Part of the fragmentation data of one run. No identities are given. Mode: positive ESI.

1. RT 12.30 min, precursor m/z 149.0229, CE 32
# strong
84.9598, 149.0237
# weak
66.9211, 121.0299

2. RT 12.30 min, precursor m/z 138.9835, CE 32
# strong
66.3416, 136.0128

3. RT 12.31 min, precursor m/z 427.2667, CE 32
# strong
427.2708
# weak
80.9478, 116.9793, 209.1221

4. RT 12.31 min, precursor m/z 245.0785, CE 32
# strong
84.9385, 84.9599, 102.9481, 113.0348, 120.0778, 168.9263, 183.9115, 198.9672, 199.0233, 199.9421, 201.0256, 201.9233, 202.8750, 203.8797, 203.9397, 212.9469, 213.0412, 213.9609, 217.9540, 218.8695, 220.8846, 230.9192, 231.0391, 231.9678

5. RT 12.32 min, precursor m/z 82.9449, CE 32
# strong
55.0546, 56.0497

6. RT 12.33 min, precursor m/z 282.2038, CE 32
# strong
250.1778, 282.2056
# weak
84.9594, 250.1157, 250.2381, 253.8817

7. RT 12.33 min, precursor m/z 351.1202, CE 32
# strong
139.0157, 272.9812, 274.9795, 351.1195
# weak
91.0537, 187.8623, 196.9728, 198.9714, 202.8721, 215.0221, 218.8685, 220.8822, 258.8631, 304.9413, 322.9579, 336.9322, 337.8486

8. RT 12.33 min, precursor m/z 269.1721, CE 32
# strong
84.9600, 173.0491, 210.9359, 222.8989, 237.1468, 240.9097, 251.1598
# weak
80.9481, 81.0708, 121.1015, 123.1183, 139.0731, 153.0908, 175.0447, 193.0561, 204.8889, 237.0756, 237.0860, 255.1345

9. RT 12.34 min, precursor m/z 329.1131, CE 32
# strong
98.9842, 174.9923, 311.1025
# weak
176.9893, 178.0509, 251.0009, 252.9958, 293.0923, 296.0804

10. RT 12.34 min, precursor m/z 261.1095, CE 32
# strong
84.9601, 133.9727, 135.0141, 153.0238, 169.9263, 183.0704, 185.9246, 186.9305, 196.8579, 201.0431, 201.0803, 204.9416, 214.9611, 219.0908, 232.9739, 237.1027
# weak
57.0700, 113.9451, 133.0180, 173.0469

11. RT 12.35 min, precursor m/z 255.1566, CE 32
# strong
84.9599, 98.9843, 213.0111, 255.1579
# weak
80.9477, 99.0063, 100.9882, 139.0740, 146.9790, 164.9899, 168.9256, 176.9896, 185.9270, 190.9715, 194.9999, 196.9202, 196.9573, 198.9293, 208.9801, 211.0295, 222.9907, 223.0663, 225.0430, 226.9875, 227.0287, 240.9408, 241.0004, 241.0416

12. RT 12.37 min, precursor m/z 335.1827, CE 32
# strong
84.9592, 104.9923, 145.0235, 181.0003, 182.9966, 199.0092, 211.1726, 221.0305, 257.0079, 259.0045

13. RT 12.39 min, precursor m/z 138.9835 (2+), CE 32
# strong
50.5079, 53.2532, 62.4184, 141.9655, 193.5852, 264.3081

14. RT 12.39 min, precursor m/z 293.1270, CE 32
# strong
84.9598, 98.9847, 139.0160, 183.0706, 201.0804, 202.8745, 218.8713, 219.0905, 220.8801, 237.1015, 247.0858, 248.9003, 264.8250, 267.1266
# weak
102.9490, 203.8812, 230.8885, 233.1081, 234.8864, 248.0740, 265.0991, 266.9117, 279.9222

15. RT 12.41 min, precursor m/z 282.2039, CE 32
# strong
250.1777, 282.2068
# weak
67.0530, 250.2372, 253.8821

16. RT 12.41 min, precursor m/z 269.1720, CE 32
# strong
57.0701, 80.9486, 84.9601, 109.1010, 139.0741, 153.0934, 155.0387, 173.0493, 175.0448, 183.9118, 193.0544, 210.9384, 222.8996, 223.1681, 223.9454, 228.9489, 237.1483, 240.9116, 255.1282, 255.9723

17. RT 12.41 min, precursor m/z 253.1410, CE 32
# strong
98.9842
# weak
84.9599, 100.9883, 174.9910, 176.9892, 193.1222, 238.9484, 253.1372

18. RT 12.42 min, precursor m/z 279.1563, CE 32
# strong
80.9480, 84.9596, 149.0241, 151.0751, 186.9231, 186.9895, 201.0452, 201.0818, 205.0007, 208.8820, 214.9162, 217.0008, 218.8663, 219.0911, 232.9258, 233.0698, 235.0110, 235.8935, 247.0134, 251.0792, 265.0276, 265.9430, 279.1564
# weak
93.0687, 123.8543, 189.0442, 194.2401, 250.8449

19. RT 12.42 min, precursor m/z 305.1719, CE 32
# strong
51.9401, 67.9349, 201.8645, 202.8738, 203.8778, 218.8685, 219.8708, 220.8839, 234.8997, 290.9588
# weak
84.9369, 84.9588, 102.9486, 115.1459, 208.0123, 208.8872, 212.8710, 216.8895, 217.8616, 220.8384, 230.8657, 242.9087, 246.9012, 258.8417, 272.9462, 276.8512

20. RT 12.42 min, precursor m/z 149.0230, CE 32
# strong
84.9599, 149.0218
# weak
57.4065, 140.6995

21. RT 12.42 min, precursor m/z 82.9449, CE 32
# strong
55.0545, 56.0498, 82.9451

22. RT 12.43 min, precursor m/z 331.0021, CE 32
# strong
98.9842, 176.9894
# weak
100.9892, 174.9922, 207.1013, 252.9965, 254.9938

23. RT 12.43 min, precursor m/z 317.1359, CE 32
# strong
80.9478, 173.0477, 194.9743, 201.0426, 244.8298, 271.1219, 285.1387, 302.9443

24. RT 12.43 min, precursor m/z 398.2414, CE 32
# strong
398.2413
# weak
398.4324, 398.4854

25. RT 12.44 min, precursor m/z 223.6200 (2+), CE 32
# strong
207.6068, 208.1083, 216.6121, 217.1134, 223.6201, 226.0436
# weak
57.0700, 84.9596, 145.9652, 187.5913, 196.5947, 199.5930, 200.0947, 207.0322, 209.0145, 213.0098, 227.0235, 228.0221, 330.1480, 348.1573, 362.1399

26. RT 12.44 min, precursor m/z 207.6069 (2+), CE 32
# strong
72.9372, 84.9600, 90.9480, 98.9853, 99.0806, 102.9486, 104.9635, 107.9501, 128.9558, 131.9508, 145.9658, 146.9682, 146.9967, 147.9660, 147.9923, 157.9685, 160.9480, 164.9780, 165.0074, 174.9917, 175.9857, 178.9574, 179.1084, 179.9564, 192.9707, 193.9741, 207.6071, 216.6137

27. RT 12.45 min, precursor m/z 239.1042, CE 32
# strong
84.9592, 221.0959, 224.9662, 225.0406, 227.0226
# weak
73.0463, 89.0593, 99.0797, 105.0342, 180.9610, 207.0281, 209.0671, 211.0260, 216.2106, 221.1454

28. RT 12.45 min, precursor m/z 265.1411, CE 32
# strong
57.0704, 80.9474, 84.9598, 96.9379, 102.9453, 128.9845, 146.9748, 202.9854, 208.8839, 220.9942, 227.9508, 232.9959, 237.1048, 237.9106, 251.0093

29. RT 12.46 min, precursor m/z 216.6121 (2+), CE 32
# strong
70.9582, 73.0650, 99.0805, 171.0107, 185.0645, 186.9680, 188.0248, 188.9667, 189.0189, 202.9619, 216.6121
# weak
58.9604, 72.9373, 95.0487, 126.9830, 160.9151, 161.0959, 170.9561, 174.9312, 185.0054, 189.0881, 189.1262, 203.0181, 206.9763, 207.6075, 209.1242, 209.6218, 220.9072

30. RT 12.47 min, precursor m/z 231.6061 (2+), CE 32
# strong
57.0701, 58.0653, 84.9597, 105.0330, 143.0697, 183.9124, 185.0964, 199.0229, 215.0942, 215.5934, 216.0957, 217.0320, 224.0992, 224.5988, 225.0977, 231.6076, 378.1114
# weak
59.0687, 62.0602, 100.1126, 174.1291, 185.0081, 187.0104, 202.9631, 203.0167, 208.8848, 213.2398, 217.9534

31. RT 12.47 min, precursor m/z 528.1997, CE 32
# strong
414.2076, 432.2162, 434.2156, 528.1984
# weak
62.9289

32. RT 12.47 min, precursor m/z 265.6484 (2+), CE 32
# strong
84.9598, 207.6073, 208.1085, 216.5668, 216.6117, 217.1130, 219.8980, 220.9965, 223.6195, 227.9510, 232.9940, 237.9084, 251.0080, 251.9214, 265.6485
# weak
69.6207, 72.7126, 136.5592, 202.9827, 208.8826, 228.4482, 250.9058, 348.6189

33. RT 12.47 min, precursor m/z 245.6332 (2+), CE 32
# strong
142.1594, 183.9122, 185.9276, 199.9437, 200.1471, 201.9225, 203.9380, 207.6072, 213.9592, 216.6128, 217.9539, 229.1262, 231.9693
# weak
57.0700, 62.0605, 67.0547, 69.0703, 81.0699, 83.0856, 84.9598, 87.0264, 165.9014, 167.9174, 168.9250, 201.0250, 218.8684, 220.8846, 231.0398

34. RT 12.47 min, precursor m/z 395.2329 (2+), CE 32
# strong
68.4017, 80.9475, 105.9419, 130.2994, 249.1821, 315.1141, 378.2667

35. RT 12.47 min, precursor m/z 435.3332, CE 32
# strong
60.0811, 80.9473, 321.1233

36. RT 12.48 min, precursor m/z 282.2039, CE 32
# strong
250.1778, 282.2064
# weak
84.9594, 113.0004, 149.9232, 178.9721, 250.1177, 253.8814

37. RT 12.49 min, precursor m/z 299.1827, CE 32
# strong
299.1834
# weak
84.9595, 208.8884, 253.8470, 254.8445, 255.8601, 271.8609, 281.0508, 283.0396, 285.0294, 285.8593

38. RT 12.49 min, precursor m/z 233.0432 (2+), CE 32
# strong
84.9597, 155.0379, 173.0487, 191.0586, 201.0452, 205.0104, 219.0290
# weak
56.9656, 57.0700, 80.9479, 99.0803, 100.9915, 115.0074, 127.0077, 145.0182, 156.9923, 168.9922, 171.0070, 173.0185, 173.1308, 175.0008, 183.0335, 187.0005, 187.0635, 189.0164, 202.9838, 219.0627, 220.9915

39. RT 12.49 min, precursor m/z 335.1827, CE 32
# strong
80.9480, 157.9761, 216.8734, 220.0998, 321.0931

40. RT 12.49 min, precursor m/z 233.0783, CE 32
# strong
84.9597, 99.0803, 155.0380, 173.0487, 191.0588, 201.0450, 205.0114, 219.0287
# weak
56.9651, 100.9910, 102.9712, 115.0071, 127.0071, 145.0171, 155.0661, 156.9909, 171.0066, 175.0015, 183.0326, 186.9987, 187.0649, 189.0169, 201.0771, 203.0332, 205.0749, 215.0653, 219.0624, 233.0777

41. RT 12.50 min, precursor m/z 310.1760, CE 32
# strong
72.9379, 80.9483, 84.9596, 96.9388, 110.9765, 146.9748, 190.8731, 208.8841, 209.8840, 224.8804, 263.8906, 264.1746, 264.8703, 296.9137, 297.0355

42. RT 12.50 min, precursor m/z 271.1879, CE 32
# strong
271.1880
# weak
58.0080, 58.0451, 84.9594, 181.9100, 218.8891, 224.9583, 242.9102, 257.0365

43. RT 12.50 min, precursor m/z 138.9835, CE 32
# strong
83.7503

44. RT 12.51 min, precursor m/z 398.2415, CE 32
# strong
398.2412

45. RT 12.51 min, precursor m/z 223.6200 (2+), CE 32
# strong
84.9597, 145.9662, 207.0323, 207.6073, 209.0134, 216.6122, 226.0434, 227.0233
# weak
56.2568, 105.9349, 127.9554, 149.0239, 149.9603, 159.9827, 163.9779, 173.0492, 177.9633, 177.9939, 182.9996, 191.0616, 191.1038, 194.9989, 195.9124, 208.0341, 213.0092, 217.1130, 223.6208, 228.0233

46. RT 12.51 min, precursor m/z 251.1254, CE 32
# strong
98.9842, 173.0113
# weak
54.9928, 80.9477, 84.9595, 99.0805, 107.0853, 142.9996, 161.0108, 174.9915, 188.9694, 191.0227, 206.9797, 218.9791, 219.0161, 219.0573, 236.9906

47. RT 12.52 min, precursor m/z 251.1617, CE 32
# strong
98.9842, 173.0108, 174.9924, 206.9796
# weak
57.0704, 62.0115, 71.0488, 80.9476, 84.9594, 143.0005, 146.9704, 158.9937, 161.0114, 173.0458, 188.9704, 191.0197, 218.9764, 219.0161, 219.0566, 236.9911

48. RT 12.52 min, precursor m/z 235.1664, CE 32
# strong
57.0703, 74.9380, 84.9598, 100.9904, 123.1204, 140.8960, 145.0169, 158.9058, 163.0281, 179.1066, 188.9145, 188.9691, 189.0065, 189.0444, 202.8957, 202.9838, 203.0581, 206.9252, 207.0563, 220.9077, 220.9925, 221.0721

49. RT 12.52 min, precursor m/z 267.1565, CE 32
# strong
80.9474, 81.0697, 84.9598, 106.9640, 123.0793, 137.0611, 193.1236, 196.9057, 222.8826, 249.1847

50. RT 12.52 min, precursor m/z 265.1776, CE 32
# strong
62.0439, 84.9598, 96.9381, 132.8635, 146.9743, 176.9014, 190.8699, 190.9863, 202.9859, 208.8833, 213.8676, 220.9534, 220.9937, 227.9517, 232.9965, 234.9584, 236.9544, 237.9087, 251.0083

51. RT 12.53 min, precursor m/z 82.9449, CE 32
# strong
55.0545, 56.0499, 82.9448

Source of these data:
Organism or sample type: Homo sapiens
Instrument: Thermo Q Exactive HF-X Orbitrap
Preparation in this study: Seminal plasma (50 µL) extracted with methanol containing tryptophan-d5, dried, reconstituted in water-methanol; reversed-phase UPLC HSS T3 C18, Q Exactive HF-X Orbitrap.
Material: NIST SRM 1950 blood plasma
Run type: standard
This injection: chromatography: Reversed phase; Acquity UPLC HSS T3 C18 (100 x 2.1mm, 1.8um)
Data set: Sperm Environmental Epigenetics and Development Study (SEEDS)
